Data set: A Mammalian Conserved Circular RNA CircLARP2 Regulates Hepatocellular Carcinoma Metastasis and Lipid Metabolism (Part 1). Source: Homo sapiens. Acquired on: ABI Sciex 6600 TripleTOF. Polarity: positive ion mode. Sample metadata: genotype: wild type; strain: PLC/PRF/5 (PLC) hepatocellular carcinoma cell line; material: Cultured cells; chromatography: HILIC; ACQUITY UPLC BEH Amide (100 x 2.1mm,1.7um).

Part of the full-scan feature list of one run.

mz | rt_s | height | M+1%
1789.4369 | 827 | 1.9e6 | 111
1138.8153 | 827 | 4.6e6 | 50
814.6707 | 827 | 4.4e6 | -
615.5752 | 827 | 2.2e6 | -
867.6612 | 827 | 2.1e6 | -
342.3077 | 827 | 1.5e6 | -
226.1196 | 827 | 1.4e6 | -
778.6073 | 828 | 6.3e6 | 63
1434.2157 | 828 | 5.1e6 | 81
1685.3796 | 828 | 3.3e6 | 108
1235.0348 | 828 | 2.7e6 | -
846.6844 | 829 | 1.4e7 | -
840.6896 | 829 | 8.7e6 | -
853.6528 | 830 | 2.2e7 | -
797.6891 | 830 | 1.6e7 | -
855.6567 | 830 | 5.0e6 | -
1242.5213 | 830 | 4.8e6 | 90
605.5496 | 830 | 4.6e6 | 45
631.5642 | 830 | 3.2e6 | 51
1656.3955 | 830 | 2.9e6 | -
640.5851 | 830 | 2.7e6 | 47
652.6556 | 830 | 2.5e6 | -
876.6451 | 830 | 2.5e6 | -
689.6418 | 830 | 2.1e6 | -
217.8433 | 830 | 1.8e6 | -
1652.3712 | 831 | 1.4e7 | 140
894.6934 | 831 | 7.9e6 | 72
835.1741 | 831 | 5.0e6 | -
1649.8635 | 831 | 3.6e6 | 114
1641.3805 | 831 | 3.0e6 | 211
1652.8741 | 832 | 9.4e6 | 213
1659.3689 | 832 | 3.0e6 | 121
666.6030 | 832 | 3.0e6 | 55
842.1560 | 832 | 2.0e6 | 165
1276.0115 | 832 | 1.9e6 | 113
854.6576 | 833 | 1.2e7 | -
1245.0265 | 833 | 9.0e6 | 126
1242.0164 | 833 | 3.5e6 | -
810.6781 | 833 | 2.9e6 | 62
367.3200 | 833 | 2.3e6 | -
